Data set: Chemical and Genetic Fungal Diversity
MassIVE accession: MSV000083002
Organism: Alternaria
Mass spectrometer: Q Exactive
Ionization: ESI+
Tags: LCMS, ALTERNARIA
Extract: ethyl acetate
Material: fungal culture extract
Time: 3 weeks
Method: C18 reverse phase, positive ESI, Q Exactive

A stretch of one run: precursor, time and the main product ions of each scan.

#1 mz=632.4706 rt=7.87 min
89.0596 [100]
133.0858 [74]
632.4618 [54]
57.0701 [47]
121.0647 [29]
353.2293 [25]
165.0908 [24]
177.1119 [23]
503.3203 [20]
559.3829 [19]
447.2578 [18]
333.2783 [15]
277.2158 [14]
87.0440 [13]
147.0804 [13]
354.2327 [12]
615.4451 [11]
221.1550 [11]
209.1168 [11]
233.1902 [8]
177.1273 [8]
71.0856 [6]
289.2523 [6]
91.0539 [5]
130.0861 [5]
149.0957 [5]
131.0703 [4]
560.3837 [4]

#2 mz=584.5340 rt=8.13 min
584.5355 [100]
186.1488 [60]
200.1645 [19]
382.3673 [5]
168.1382 [3]
72.0808 [3]
187.1523 [3]
98.0600 [2]
368.3520 [1]
86.0600 [1]
201.1678 [1]
182.1541 [1]
142.1227 [1]
185.1180 [1]
140.1071 [1]
257.2221 [1]
83.0855 [1]
364.3558 [1]
69.0700 [1]
89.0597 [1]
170.1544 [1]
95.0855 [1]
57.0702 [1]
81.0700 [1]
549.3787 [1]
567.5123 [1]
456.4539 [1]

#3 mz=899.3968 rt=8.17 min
465.1315 [100]
609.2608 [98]
680.3103 [79]
412.1566 [39]
637.2924 [30]
610.2640 [25]
438.1439 [22]
681.3129 [21]
899.3964 [18]
466.1339 [14]
421.1417 [13]
440.1885 [13]
442.2038 [12]
364.0715 [11]
448.1267 [9]
483.2061 [8]
447.1180 [8]
638.2968 [8]
336.0755 [8]
236.0892 [8]
453.1840 [8]
485.2222 [7]
463.1498 [7]
163.0239 [7]
702.2925 [7]
413.1607 [7]
147.1169 [6]
662.3011 [6]

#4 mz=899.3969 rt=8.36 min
609.2606 [100]
680.3099 [84]
465.1313 [83]
412.1562 [36]
637.2923 [28]
438.1441 [22]
681.3126 [22]
610.2640 [22]
899.3910 [13]
421.1413 [12]
466.1342 [12]
440.1887 [12]
442.2034 [10]
364.0708 [10]
483.2059 [9]
448.1277 [8]
447.1193 [7]
638.2967 [7]
485.2230 [6]
453.1845 [6]
463.1499 [6]
336.0761 [6]
512.2086 [6]
236.0892 [6]
662.2993 [6]
413.1608 [5]
341.0912 [5]
406.0817 [5]

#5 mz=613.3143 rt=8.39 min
315.0648 [100]
316.0710 [33]
333.0751 [18]
287.0699 [12]
60.0453 [5]
613.3108 [4]
143.1066 [3]
317.0760 [3]
95.0854 [3]
594.5816 [2]
282.2789 [2]
81.0698 [2]
332.0670 [2]
300.2893 [2]
334.0789 [2]
335.2192 [2]
264.2683 [2]
67.0551 [2]
319.2242 [2]
109.1011 [1]
69.0707 [1]
317.2080 [1]
595.5859 [1]
288.0734 [1]
57.0708 [1]
93.0699 [1]
595.4340 [1]

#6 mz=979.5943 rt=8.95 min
979.5942 [100]
699.3540 [41]
537.3029 [33]
700.3574 [7]
817.5411 [5]
365.1048 [5]
538.3062 [5]
306.2787 [3]
184.0732 [3]
421.1308 [3]
347.0945 [2]
203.0525 [2]
259.0785 [2]
818.5453 [1]
185.0417 [1]
575.5027 [1]
95.0854 [1]
307.2823 [1]

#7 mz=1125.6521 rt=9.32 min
1125.6528 [100]
845.4109 [34]
521.3080 [7]
846.4139 [7]
347.0944 [6]
509.1474 [6]
567.1882 [5]
801.5468 [3]
683.3587 [2]
97.0273 [2]
365.1046 [2]
85.0274 [2]
91.0379 [2]
527.1581 [2]
525.1418 [1]
337.2733 [1]
522.3120 [1]
127.0389 [1]
81.0689 [1]
95.0844 [1]
963.5972 [1]
802.5462 [1]
185.0417 [1]
145.0496 [1]
405.1350 [1]
467.1357 [1]
568.1935 [1]
338.2773 [1]

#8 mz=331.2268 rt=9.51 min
109.1011 [100]
331.2230 [64]
313.2160 [59]
141.0545 [52]
123.0438 [46]
295.2050 [46]
95.0491 [44]
191.1792 [43]
135.1167 [42]
95.0854 [40]
121.1010 [38]
189.1636 [37]
81.0698 [31]
107.0854 [27]
67.0543 [19]
69.0699 [19]
93.0698 [17]
163.1479 [17]
231.1381 [17]
221.1155 [16]
123.1166 [16]
105.0698 [16]
149.1320 [15]
147.1164 [14]
133.1012 [13]
145.1009 [13]
213.1272 [13]
83.0854 [13]

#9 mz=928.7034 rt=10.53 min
309.2783 [100]
928.7080 [13]
310.2817 [10]
277.2158 [8]
233.1898 [7]
121.0647 [4]
89.0596 [4]
81.0698 [4]
95.0854 [4]
147.0803 [4]
87.0440 [3]
69.0699 [3]
83.0854 [3]
165.0909 [3]
133.0858 [2]
109.1011 [2]
67.0543 [2]
97.1011 [2]
93.0698 [2]
353.3042 [2]
121.1010 [2]
135.1168 [2]
107.0854 [1]
283.2630 [1]
149.0960 [1]
131.0702 [1]
259.2056 [1]
321.2418 [1]

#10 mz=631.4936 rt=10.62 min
474.3126 [100]
530.3754 [48]
586.4374 [47]
418.2501 [39]
631.4896 [28]
475.3161 [21]
587.4418 [14]
362.1874 [14]
531.3790 [13]
419.2540 [7]
319.2239 [6]
375.2498 [4]
57.0702 [4]
306.1251 [3]
109.1012 [3]
476.3195 [3]
329.2109 [3]
588.4410 [2]
363.1904 [2]
282.1607 [2]
532.3834 [2]
95.0854 [2]
81.0698 [1]
324.2087 [1]
342.2181 [1]
69.0699 [1]
330.2150 [1]
71.0855 [1]

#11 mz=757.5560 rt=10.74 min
757.5564 [100]
184.0733 [47]
86.0964 [4]
125.0000 [2]
85.0761 [1]
95.0853 [1]
60.0809 [1]
57.0701 [1]
81.0697 [1]
318.2535 [1]
645.4305 [1]
376.2947 [1]
67.0544 [1]
109.1011 [1]
475.3035 [1]
419.3142 [1]
507.3661 [1]
262.2538 [1]
263.2566 [1]
93.0700 [1]
69.0701 [1]
83.0855 [1]

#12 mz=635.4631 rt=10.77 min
635.4633 [100]
495.4168 [35]
163.0364 [8]
496.4203 [6]
204.0631 [1]

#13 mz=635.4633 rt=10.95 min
635.4626 [100]
495.4167 [39]
163.0365 [10]
496.4201 [6]
523.2982 [5]
579.3586 [2]
383.1403 [2]
467.2366 [2]
57.0701 [1]
95.0854 [1]
327.0772 [1]
439.2027 [1]
81.0698 [1]
524.2990 [1]
322.2430 [1]
83.0854 [1]

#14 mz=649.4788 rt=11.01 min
649.4791 [100]
495.4168 [36]
177.0521 [17]
496.4202 [7]
218.0787 [1]
178.0556 [1]
81.0699 [1]
603.4885 [1]
95.0857 [1]
60.0445 [1]
69.9736 [1]
123.0437 [1]
121.1012 [1]

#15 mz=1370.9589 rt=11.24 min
495.2653 [100]
663.4523 [60]
551.3281 [57]
607.3902 [44]
439.2025 [41]
496.2686 [31]
664.4557 [23]
552.3316 [20]
608.3937 [17]
383.1399 [13]
440.2058 [12]
708.5094 [8]
497.2721 [4]
665.4592 [4]
609.3951 [3]
553.3350 [3]
327.0774 [3]
384.1439 [3]
709.5146 [2]
441.2091 [1]

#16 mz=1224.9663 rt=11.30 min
306.2786 [100]
495.2651 [63]
439.2024 [35]
324.2891 [33]
551.3281 [28]
607.3900 [23]
663.4521 [17]
282.2787 [16]
383.1399 [16]
496.2683 [9]
307.2841 [9]
300.2892 [6]
327.0772 [5]
552.3314 [5]
608.3936 [4]
440.2059 [4]
664.4558 [4]
562.5178 [3]
325.2921 [3]
95.0854 [2]
384.1442 [1]
98.0598 [1]
109.1011 [1]
283.2823 [1]

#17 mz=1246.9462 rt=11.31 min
584.5005 [100]
685.4335 [23]
585.5037 [18]
686.4373 [5]
726.4608 [2]
328.2609 [2]

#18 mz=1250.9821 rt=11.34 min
306.2786 [100]
495.2650 [67]
439.2023 [36]
308.2941 [35]
324.2890 [33]
551.3279 [31]
607.3900 [27]
663.4520 [20]
383.1398 [17]
326.3047 [13]
496.2683 [10]
307.2840 [8]
552.3311 [5]
327.0768 [5]
608.3933 [5]
440.2060 [5]
664.4555 [4]
588.5338 [4]
325.2919 [3]
309.3019 [2]
384.1434 [2]
95.0854 [2]
98.0598 [1]
109.1010 [1]
327.3078 [1]

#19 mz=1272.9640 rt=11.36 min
610.5153 [100]
611.5186 [18]
685.4333 [17]
686.4363 [4]
726.4609 [2]
328.2604 [2]

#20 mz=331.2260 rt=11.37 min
109.1012 [100]
95.0491 [67]
141.0548 [64]
313.2155 [64]
135.1167 [58]
123.0439 [54]
295.2065 [47]
107.0854 [44]
189.1637 [41]
81.0701 [37]
191.1795 [36]
121.1012 [34]
95.0854 [28]
69.0699 [23]
93.0699 [22]
147.1164 [21]
161.0955 [19]
213.1273 [19]
67.0544 [19]
231.1380 [18]
83.0856 [17]
133.1007 [16]
267.2100 [11]
277.1930 [11]
123.1166 [10]
81.0337 [10]
187.1483 [10]
105.0703 [10]

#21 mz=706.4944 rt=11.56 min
495.2656 [100]
439.2028 [59]
551.3287 [37]
607.3904 [29]
383.1404 [27]
663.4527 [24]
496.2688 [22]
440.2063 [10]
57.0702 [9]
552.3304 [8]
608.3939 [8]
664.4569 [7]
184.0733 [7]
327.0763 [6]
384.1444 [4]
307.1088 [1]
309.2795 [1]
328.0800 [1]

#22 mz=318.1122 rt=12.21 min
272.0804 [100]
295.0962 [38]
290.0909 [29]
254.0692 [12]
318.1126 [11]
277.0862 [8]
272.8546 [8]
273.0836 [6]
313.1074 [5]
236.0576 [4]
254.8438 [4]
295.8699 [4]
253.0380 [3]
60.0446 [3]
244.8596 [3]
296.0988 [3]
271.8591 [2]
271.0490 [2]
229.0742 [2]
291.0941 [2]
211.0639 [2]
276.0547 [1]
253.8461 [1]
277.8604 [1]
294.8752 [1]
84.9597 [1]
69.0699 [1]

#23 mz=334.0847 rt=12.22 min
293.0581 [100]
288.0527 [73]
270.0422 [72]
334.0846 [48]
311.0688 [26]
294.0609 [10]
158.9738 [10]
252.0309 [8]
176.9844 [6]
287.0561 [6]
289.0558 [5]
271.0450 [5]
292.0615 [3]
310.0719 [2]
224.0369 [2]
181.9901 [2]
269.0460 [2]
312.0706 [2]
84.9597 [2]
269.0107 [2]
257.0816 [1]
292.0267 [1]

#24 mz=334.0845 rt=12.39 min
293.0579 [100]
288.0526 [71]
270.0421 [69]
311.0685 [26]
334.0844 [15]
158.9738 [11]
294.0611 [9]
252.0306 [7]
289.0558 [5]
271.0448 [5]
176.9843 [4]
312.0716 [2]
269.0103 [2]
224.0364 [2]
287.0571 [1]
181.9897 [1]
167.9739 [1]

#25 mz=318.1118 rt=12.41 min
272.8546 [100]
272.0804 [94]
254.8439 [43]
244.8597 [35]
290.0912 [25]
295.8687 [25]
295.0959 [23]
276.8970 [22]
253.8806 [21]
277.8595 [14]
254.0687 [12]
197.8909 [9]
226.8491 [8]
215.9011 [8]
198.8539 [8]
278.0493 [7]
273.0836 [6]
273.0422 [5]
113.9637 [5]
277.0494 [5]
277.0886 [5]
159.9694 [5]
216.8651 [5]
271.8583 [4]
272.0448 [4]
236.0576 [4]
141.9580 [4]
235.8694 [4]
